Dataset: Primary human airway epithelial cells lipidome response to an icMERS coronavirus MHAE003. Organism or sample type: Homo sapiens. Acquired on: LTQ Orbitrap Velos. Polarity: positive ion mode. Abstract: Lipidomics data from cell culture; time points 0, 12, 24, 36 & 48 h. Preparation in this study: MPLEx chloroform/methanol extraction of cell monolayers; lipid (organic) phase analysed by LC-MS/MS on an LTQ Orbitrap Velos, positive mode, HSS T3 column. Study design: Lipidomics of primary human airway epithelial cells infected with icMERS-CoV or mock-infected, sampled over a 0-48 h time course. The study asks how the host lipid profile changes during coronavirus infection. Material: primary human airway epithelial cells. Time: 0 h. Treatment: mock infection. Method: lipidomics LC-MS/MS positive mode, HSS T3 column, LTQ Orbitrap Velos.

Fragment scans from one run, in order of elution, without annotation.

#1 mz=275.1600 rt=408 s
ProductMz, rel. int.
109.1013, 17
111.0805, 12
149.0598, 100
175.1118, 14
229.1223, 13
229.1588, 22
233.1538, 19
247.1693, 28
257.1536, 68
275.1589, 81

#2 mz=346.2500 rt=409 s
ProductMz, rel. int.
123.0540, 6
195.0930, 6
272.1484, 7
283.1925, 23
289.8497, 7
295.2765, 10
301.2349, 21
311.2113, 11
328.1229, 59
329.1625, 100

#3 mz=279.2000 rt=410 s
ProductMz, rel. int.
149.0829, 10
193.1698, 7
201.1421, 6
203.1942, 8
205.1683, 10
219.1749, 7
221.1133, 21
233.1592, 8
243.1776, 18
261.2085, 100

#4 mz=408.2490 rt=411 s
ProductMz, rel. int.
292.2291, 100
292.8712, 6
308.2179, 5
332.3010, 27
360.2554, 13
361.2693, 6
390.3097, 4

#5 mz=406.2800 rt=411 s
ProductMz, rel. int.
140.1429, 9
304.1655, 100
322.1755, 62
360.1234, 17
360.2274, 20
361.1272, 60
361.2310, 43
370.2478, 10
378.3334, 79
388.2588, 21

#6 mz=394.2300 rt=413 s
ProductMz, rel. int.
275.1754, 14
291.1939, 33
308.1968, 38
310.1761, 13
318.1812, 100
331.2381, 17
348.2282, 12
349.2313, 56
376.2204, 9
394.2311, 29

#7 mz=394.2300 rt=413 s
ProductMz, rel. int.
308.2593, 12
318.2552, 100
331.2807, 6
348.2876, 14
349.2929, 20
376.2943, 16

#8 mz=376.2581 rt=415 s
ProductMz, rel. int.
100.0483, 16
209.0782, 54
277.1566, 61
295.1390, 33
302.3004, 17
313.1682, 58
331.2074, 17
340.2710, 15
358.2676, 100
359.1945, 40

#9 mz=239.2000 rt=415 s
ProductMz, rel. int.
127.0726, 66
140.1433, 5
149.0596, 3
182.1538, 3
193.0859, 10
207.1015, 3
220.1413, 3
221.1428, 5
239.1978, 100

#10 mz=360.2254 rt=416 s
ProductMz, rel. int.
259.1446, 4
276.0667, 26
276.1711, 12
277.0507, 14
277.1548, 12
286.0512, 4
286.1549, 11
318.2176, 5
342.2178, 19
360.2283, 100

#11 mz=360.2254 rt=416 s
ProductMz, rel. int.
276.2060, 5
277.1021, 22
286.2441, 6
297.2048, 15
315.1759, 11
318.2211, 5
325.1643, 5
342.2265, 100
343.1627, 23
360.2268, 27

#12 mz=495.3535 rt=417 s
ProductMz, rel. int.
372.2397, 15
390.3258, 6
408.2956, 100
432.1222, 5
435.3062, 6
437.2552, 6
448.3706, 9
450.3340, 7
463.3029, 6
477.3618, 28

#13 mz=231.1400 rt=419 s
ProductMz, rel. int.
109.0707, 48
135.0678, 46
149.0093, 40
161.1459, 17
173.0879, 34
175.0299, 100
187.0849, 41
189.0820, 56
203.0883, 94
213.1319, 50

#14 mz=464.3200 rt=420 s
ProductMz, rel. int.
334.3864, 16
352.2586, 23
388.3383, 17
401.2383, 40
406.2702, 22
416.2513, 15
419.2404, 92
428.2193, 14
446.2386, 100
447.2069, 27

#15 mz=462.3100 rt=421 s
ProductMz, rel. int.
140.0330, 7
323.2615, 16
350.2669, 9
365.2042, 24
399.1864, 36
414.2625, 15
417.2503, 23
426.2106, 13
444.2685, 100
445.1479, 34

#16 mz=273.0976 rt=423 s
ProductMz, rel. int.
90.0099, 8
203.1372, 15
213.0297, 100
213.8571, 5
215.0657, 10
217.1637, 5
227.2549, 6
231.1685, 6
245.0721, 11
255.1537, 42

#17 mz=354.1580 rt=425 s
ProductMz, rel. int.
169.0593, 15
227.1554, 15
253.1129, 36
254.1297, 29
295.1196, 18
309.3282, 15
311.2596, 16
323.1134, 18
336.1982, 21
337.2602, 100

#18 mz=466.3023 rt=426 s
ProductMz, rel. int.
123.0827, 11
353.2602, 18
403.3536, 22
408.2490, 100
419.2511, 12
420.2528, 21
421.2768, 61
431.2783, 11
448.3145, 93
449.2860, 39

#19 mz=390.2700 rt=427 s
ProductMz, rel. int.
169.0851, 4
307.2402, 6
327.2574, 7
334.2085, 6
345.3213, 4
360.3524, 4
372.2705, 100
373.2517, 11

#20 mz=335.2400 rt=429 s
ProductMz, rel. int.
123.0116, 10
233.1312, 24
251.1073, 47
277.1310, 19
289.1660, 10
299.2179, 15
303.1340, 13
307.3015, 16
317.1826, 100
318.2686, 24

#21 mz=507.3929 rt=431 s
ProductMz, rel. int.
376.3525, 32
444.3434, 100
445.0285, 6
462.3469, 35

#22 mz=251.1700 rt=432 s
ProductMz, rel. int.
123.0560, 42
175.0408, 8
187.1246, 9
191.1364, 17
193.1005, 7
195.1380, 8
205.1432, 10
209.1031, 8
215.1062, 18
233.1409, 100

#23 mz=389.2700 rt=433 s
ProductMz, rel. int.
105.0810, 30
106.0577, 23
140.1575, 22
283.1568, 15
326.3191, 16
330.3472, 23
333.2637, 100
370.2950, 13
371.3279, 95
372.3629, 13

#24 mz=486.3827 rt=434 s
ProductMz, rel. int.
138.0675, 21
210.1452, 100
387.1886, 6
423.2400, 4
428.2145, 32
441.3520, 4
468.3203, 12
469.2678, 5

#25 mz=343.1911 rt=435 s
ProductMz, rel. int.
221.0381, 7
243.0508, 100
281.2074, 10
283.1854, 7
287.1401, 8
297.1407, 7
298.2079, 6
299.1655, 11
325.1687, 42
326.1690, 40

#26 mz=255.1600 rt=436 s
ProductMz, rel. int.
123.0818, 5
137.0904, 5
140.0803, 7
154.0696, 13
191.1695, 5
195.1451, 19
209.1260, 5
219.1610, 13
227.1207, 6
237.2040, 100

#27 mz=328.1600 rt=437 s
ProductMz, rel. int.
185.1409, 9
244.2758, 9
245.0526, 92
265.1697, 14
268.2030, 12
283.2367, 29
292.2733, 9
293.2419, 18
310.2576, 100
311.2050, 50

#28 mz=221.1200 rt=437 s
ProductMz, rel. int.
121.0647, 15
149.0596, 8
149.0959, 13
165.0544, 7
165.0909, 7
175.1116, 8
179.0703, 6
193.0859, 69
203.1066, 16
221.1171, 100

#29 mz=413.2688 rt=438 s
ProductMz, rel. int.
88.1024, 88
326.1726, 35
353.2720, 24
355.3017, 12
367.2448, 14
368.1806, 33
381.3069, 13
394.3469, 25
395.2804, 100
396.2765, 19

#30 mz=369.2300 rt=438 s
ProductMz, rel. int.
105.0699, 100
119.0491, 5
309.2036, 4
369.2248, 19

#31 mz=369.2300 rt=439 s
ProductMz, rel. int.
105.0700, 85
197.1534, 13
249.1819, 14
295.2043, 27
309.2774, 47
311.2347, 15
313.1933, 17
333.2973, 15
337.3004, 15
351.2588, 100

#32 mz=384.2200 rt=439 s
ProductMz, rel. int.
283.1713, 19
321.2231, 24
326.1964, 11
338.2297, 17
339.2203, 62
349.3122, 19
352.2085, 16
365.3646, 19
366.2844, 100
367.2215, 56

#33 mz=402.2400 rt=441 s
ProductMz, rel. int.
267.2284, 6
300.1389, 6
339.2238, 20
342.2993, 7
357.2375, 16
367.3008, 10
383.2635, 10
384.2816, 50
385.1602, 100
402.2407, 68

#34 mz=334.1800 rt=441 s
ProductMz, rel. int.
250.1187, 100
306.1814, 6
334.1791, 77

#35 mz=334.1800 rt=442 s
ProductMz, rel. int.
250.0956, 100
251.0649, 10
306.1786, 19
316.2046, 23
317.1508, 5

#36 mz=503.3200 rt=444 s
ProductMz, rel. int.
297.1964, 21
387.2845, 22
415.2666, 23
427.3639, 24
429.2743, 33
443.2664, 29
445.3012, 43
471.2888, 31
485.3492, 100
486.2876, 31

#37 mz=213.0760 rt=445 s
ProductMz, rel. int.
138.1528, 5
153.1167, 9
167.0276, 55
185.0428, 100
195.1243, 33
196.0433, 6

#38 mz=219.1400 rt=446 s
ProductMz, rel. int.
135.0610, 9
149.1048, 16
159.0876, 8
161.1451, 20
163.0764, 16
173.1107, 13
175.1983, 15
177.1201, 22
191.0923, 45
201.1200, 100

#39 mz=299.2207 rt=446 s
ProductMz, rel. int.
195.1981, 10
197.1173, 14
225.1555, 21
239.1892, 17
243.0387, 13
253.1495, 10
263.2335, 8
271.2826, 9
281.1660, 100
282.2498, 11

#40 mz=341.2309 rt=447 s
ProductMz, rel. int.
239.1496, 9
240.1671, 7
253.2262, 17
257.1428, 5
277.2022, 11
281.1898, 12
295.2238, 13
305.2201, 27
309.2071, 100
323.2462, 72

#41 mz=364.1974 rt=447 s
ProductMz, rel. int.
280.1298, 22
280.1653, 21
281.0443, 10
293.2056, 16
308.1969, 100
318.1810, 49
336.1921, 27
345.2346, 13
346.1791, 21
346.2094, 20

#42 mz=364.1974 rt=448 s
ProductMz, rel. int.
273.1464, 5
305.2209, 4
308.2585, 26
318.2980, 8
319.1982, 100
345.3292, 8
346.2659, 46
347.2188, 7

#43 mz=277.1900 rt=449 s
ProductMz, rel. int.
137.0959, 8
149.0233, 20
149.0596, 57
155.0703, 8
203.0699, 9
217.0858, 44
231.1379, 7
245.1508, 100
259.1327, 22
259.2058, 12

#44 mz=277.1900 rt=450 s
ProductMz, rel. int.
148.9956, 27
203.0567, 29
205.0602, 7
217.0778, 26
219.1033, 11
221.0787, 9
231.0494, 14
235.1440, 9
245.1361, 56
259.1854, 100

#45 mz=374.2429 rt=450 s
ProductMz, rel. int.
290.2710, 12
291.1711, 16
292.2513, 31
311.2247, 27
318.2106, 100
328.2239, 8
329.1753, 50
332.3167, 16
356.2719, 50
357.3064, 23

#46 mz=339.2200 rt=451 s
ProductMz, rel. int.
263.1085, 100
279.2530, 6
283.1507, 22
293.1455, 7
303.2038, 6
307.1873, 5
309.2173, 12
321.1974, 39

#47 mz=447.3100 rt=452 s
ProductMz, rel. int.
344.2712, 23
345.2473, 47
353.2885, 16
389.3966, 22
401.2726, 18
402.2452, 100
415.3546, 21
429.3329, 86
430.2394, 31
431.1600, 28

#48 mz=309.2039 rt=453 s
ProductMz, rel. int.
140.1786, 10
225.1932, 7
251.2541, 16
263.3189, 7
272.0079, 9
273.2223, 14
277.1745, 54
281.2491, 6
291.2729, 100
292.2913, 8

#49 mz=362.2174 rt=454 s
ProductMz, rel. int.
97.0453, 19
99.0745, 36
111.0367, 15
113.0330, 20
123.0614, 24
157.0894, 12
279.2418, 28
292.2289, 27
344.2542, 84
345.2267, 100

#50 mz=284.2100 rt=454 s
ProductMz, rel. int.
98.0964, 25
98.9842, 4
140.1068, 4
170.1173, 3
196.1332, 2
225.1959, 2
267.1587, 3
267.2066, 14
269.1860, 9
284.2092, 100

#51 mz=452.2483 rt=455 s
ProductMz, rel. int.
109.1009, 7
140.1429, 5
323.2149, 7
326.1622, 13
338.1620, 11
366.1949, 12
378.1934, 8
388.2599, 13
389.2620, 100
434.2549, 8

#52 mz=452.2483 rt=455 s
ProductMz, rel. int.
388.3099, 30
389.3148, 100
406.2524, 16
407.2929, 39
434.3198, 30
435.2864, 21

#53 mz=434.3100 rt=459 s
ProductMz, rel. int.
292.1660, 18
353.2929, 7
371.2412, 26
376.2704, 16
388.2162, 29
389.1754, 100
392.2454, 32
415.3261, 5
416.2497, 44
417.2150, 7

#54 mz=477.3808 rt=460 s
ProductMz, rel. int.
102.0876, 86
277.1836, 19
348.2999, 30
364.2937, 100
365.2581, 30
376.2811, 62
377.2870, 36
378.2819, 15
390.2969, 24
432.2337, 19

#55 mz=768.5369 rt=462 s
ProductMz, rel. int.
376.4587, 28
393.3436, 100
490.3994, 24
707.9158, 22
710.5677, 28
732.9812, 25
736.4835, 37
744.2867, 34
750.4519, 99
751.5494, 41

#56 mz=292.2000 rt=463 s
ProductMz, rel. int.
169.1025, 13
170.2142, 9
209.1196, 32
232.2224, 17
234.2455, 9
256.3168, 14
264.2555, 16
273.3018, 17
274.2407, 100
275.2930, 28

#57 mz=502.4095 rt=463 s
ProductMz, rel. int.
116.1233, 9
140.1562, 96
348.3787, 21
363.3463, 100
389.3645, 97
400.3427, 10
439.3470, 13
484.4323, 17
485.4229, 13
487.4848, 12

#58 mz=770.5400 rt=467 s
ProductMz, rel. int.
376.3871, 20
395.3501, 100
499.5558, 24
630.4512, 34
650.3096, 16
668.5483, 36
738.6066, 23
752.7571, 47
753.6586, 23
762.5624, 23

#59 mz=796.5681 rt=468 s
ProductMz, rel. int.
421.4784, 29
431.3354, 28
523.7049, 22
620.5269, 29
686.2083, 27
711.0215, 23
721.2596, 33
760.2657, 32
778.9135, 100
780.4742, 26

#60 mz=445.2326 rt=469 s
ProductMz, rel. int.
229.8794, 6
343.3682, 15
376.3583, 25
385.2146, 16
387.4449, 10
400.4656, 7
402.3517, 100
427.2816, 23
429.0574, 96
436.9775, 6

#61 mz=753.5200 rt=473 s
ProductMz, rel. int.
376.2587, 64
377.2625, 100
378.2653, 59

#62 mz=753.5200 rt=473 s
ProductMz, rel. int.
376.2661, 59
377.2748, 100
378.2566, 60

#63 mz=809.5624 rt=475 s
ProductMz, rel. int.
353.2666, 11
376.3421, 44
416.2246, 30
433.2147, 19
434.2943, 100
467.1290, 10
489.2992, 12
543.4917, 13
619.5840, 12
777.6644, 20

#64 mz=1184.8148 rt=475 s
ProductMz, rel. int.
387.3335, 13
481.2066, 14
579.4431, 18
639.2879, 21
815.5464, 62
848.9686, 14
1051.9940, 19
1061.7223, 14
1098.8314, 38
1167.7577, 100

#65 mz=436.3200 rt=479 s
ProductMz, rel. int.
209.2058, 5
376.2462, 23
377.2872, 100
378.2979, 15
418.2611, 18
419.2197, 51

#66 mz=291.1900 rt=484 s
ProductMz, rel. int.
149.0969, 23
169.1435, 12
209.1482, 79
231.1896, 21
233.1332, 16
235.1331, 16
245.2083, 24
255.2460, 12
273.2198, 100
274.1869, 44

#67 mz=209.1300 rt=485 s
ProductMz, rel. int.
125.1215, 15
126.1086, 100
139.1294, 11
149.1348, 27
151.1724, 13
153.0546, 48
167.1408, 17
181.2309, 21
191.1857, 92
192.2010, 16

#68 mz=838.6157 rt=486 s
ProductMz, rel. int.
462.3682, 33
463.5412, 81
653.6333, 55
774.4916, 44
775.6888, 68
782.4589, 36
785.8829, 51
820.4980, 46
821.6533, 100
838.6042, 58

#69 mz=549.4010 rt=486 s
ProductMz, rel. int.
98.0965, 14
156.1383, 100
174.1488, 26
376.2596, 7

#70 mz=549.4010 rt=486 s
ProductMz, rel. int.
156.0669, 11
174.1130, 21
376.2900, 57
531.4108, 100

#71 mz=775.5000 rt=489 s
ProductMz, rel. int.
398.2917, 58
399.2972, 100
400.2904, 61

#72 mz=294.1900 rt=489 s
ProductMz, rel. int.
125.0711, 2
126.0550, 7
209.1286, 23
210.1130, 16
210.1318, 23
211.1161, 12
219.1131, 10
220.1164, 10
276.1790, 3
294.1894, 100

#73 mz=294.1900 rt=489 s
ProductMz, rel. int.
209.1398, 46
210.0903, 100
211.0459, 36
219.0865, 7
275.1899, 14
276.0996, 41

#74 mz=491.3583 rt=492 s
ProductMz, rel. int.
116.1071, 100
116.1434, 10
376.2597, 47

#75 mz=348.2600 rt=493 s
ProductMz, rel. int.
163.1118, 3
222.1226, 2
264.1340, 11
292.2020, 22
306.1813, 7
330.2043, 1
348.2642, 100

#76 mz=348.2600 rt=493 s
ProductMz, rel. int.
163.0987, 11
264.1816, 76
265.1305, 13
288.0970, 8
292.1194, 100
306.1542, 54
313.1882, 8
320.2133, 8
330.1949, 70
331.1259, 24

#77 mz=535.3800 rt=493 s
ProductMz, rel. int.
142.1226, 100
160.1331, 89
376.2594, 19

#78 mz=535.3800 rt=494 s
ProductMz, rel. int.
142.0743, 7
160.0602, 14
376.2753, 81
517.4023, 100

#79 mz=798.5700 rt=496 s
ProductMz, rel. int.
422.4933, 42
423.4228, 100
641.2264, 15
648.4461, 14
708.6459, 20
713.6010, 14
749.2688, 21
762.7844, 20
766.4230, 13
767.4830, 13

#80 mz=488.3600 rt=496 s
ProductMz, rel. int.
113.1073, 100
362.1211, 11
374.1203, 9
376.2587, 9
402.1530, 4
470.2148, 11

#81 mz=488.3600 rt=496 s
ProductMz, rel. int.
113.1034, 83
362.2369, 13
374.2704, 11
376.3271, 100
377.2438, 5
391.3449, 4
414.1786, 7
425.4202, 5
470.3714, 48
471.3253, 9

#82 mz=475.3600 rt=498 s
ProductMz, rel. int.
100.1122, 69
376.2596, 100
475.3622, 19

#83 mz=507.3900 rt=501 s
ProductMz, rel. int.
132.0873, 40
353.3283, 4
368.3155, 4
376.2876, 15
395.2558, 100
489.3710, 17
490.3355, 6

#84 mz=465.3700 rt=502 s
ProductMz, rel. int.
376.2924, 100
377.2693, 47
378.3222, 44
402.3791, 13
405.3062, 5
420.3955, 7
447.3011, 7

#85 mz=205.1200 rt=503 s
ProductMz, rel. int.
107.1129, 11
109.1443, 32
121.1370, 20
135.1701, 60
147.1865, 24
149.1001, 51
159.2012, 21
163.0539, 66
177.1290, 78
187.1495, 100

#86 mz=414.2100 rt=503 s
ProductMz, rel. int.
312.2379, 24
313.3312, 27
351.3083, 58
353.3903, 16
369.2634, 49
378.3424, 19
379.3527, 22
395.4193, 27
396.3636, 94
397.2882, 100

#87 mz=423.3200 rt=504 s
ProductMz, rel. int.
377.2628, 19
378.2650, 100
423.3210, 10

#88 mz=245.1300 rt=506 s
ProductMz, rel. int.
123.0379, 15
149.0545, 11
173.1258, 11
175.0933, 8
187.0905, 32
189.0751, 31
201.0904, 28
203.1063, 100
217.1165, 30
227.1298, 31

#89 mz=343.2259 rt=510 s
ProductMz, rel. int.
240.2540, 100
243.1768, 16
258.2442, 13
260.2337, 36
285.2050, 16
286.2091, 20
287.1988, 10
325.2023, 73
326.2773, 11
328.3322, 13

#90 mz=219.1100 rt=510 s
ProductMz, rel. int.
57.0537, 19
135.0395, 23
135.9167, 7
149.0562, 10
158.9489, 7
161.1566, 7
177.1790, 7
191.1144, 100
192.0742, 78
201.0877, 32

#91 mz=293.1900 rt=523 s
ProductMz, rel. int.
161.1638, 5
192.1031, 5
209.1407, 100
210.0950, 15
217.2101, 6
221.1709, 4
233.2792, 4
274.2064, 14
275.2838, 52
276.1663, 7

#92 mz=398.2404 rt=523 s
ProductMz, rel. int.
295.2480, 6
296.2524, 6
297.3257, 12
326.2008, 27
335.3690, 12
338.3552, 5
353.3552, 17
363.1454, 17
380.3178, 100
381.3265, 40

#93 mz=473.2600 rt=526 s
ProductMz, rel. int.
370.4011, 20
374.2697, 85
409.3424, 20
410.3162, 30
413.3629, 31
415.2899, 32
441.3488, 25
454.3445, 32
455.3735, 100
456.3498, 22

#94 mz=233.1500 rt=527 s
ProductMz, rel. int.
107.0492, 6
135.0804, 69
149.0597, 41
175.1117, 6
177.0910, 8
187.1117, 10
191.1067, 6
205.1223, 21
215.1431, 27
233.1536, 100

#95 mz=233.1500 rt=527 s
ProductMz, rel. int.
135.0689, 40
149.1273, 38
173.1511, 7
175.2197, 7
177.1739, 8
187.2346, 7
191.1681, 7
205.1855, 17
215.1359, 100
215.7611, 9

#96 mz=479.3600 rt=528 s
ProductMz, rel. int.
102.1068, 6
104.0719, 12
332.3100, 6
376.2540, 100
377.3196, 8
378.3435, 5
434.4205, 7
435.4183, 5
461.4812, 16
462.3538, 4

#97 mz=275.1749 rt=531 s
ProductMz, rel. int.
149.1138, 16
153.0826, 12
215.1399, 14
217.2059, 12
219.0220, 30
229.2385, 14
231.1600, 52
233.1982, 13
247.1836, 32
257.1985, 100

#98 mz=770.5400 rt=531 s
ProductMz, rel. int.
395.4236, 29
399.3195, 33
658.5868, 38
694.5646, 32
712.4332, 53
734.4008, 26
735.4141, 38
738.4226, 30
752.5127, 91
753.5413, 100

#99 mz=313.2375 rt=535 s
ProductMz, rel. int.
99.0615, 23
155.1264, 9
171.0835, 17
191.1137, 30
207.2414, 20
225.2231, 40
267.1881, 32
277.2444, 20
283.1834, 22
295.2584, 100

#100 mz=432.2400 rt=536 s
ProductMz, rel. int.
251.1979, 7
319.2549, 9
369.2511, 37
372.2047, 10
374.2317, 24
376.3510, 9
387.3280, 22
400.3320, 8
414.1908, 76
415.2360, 100
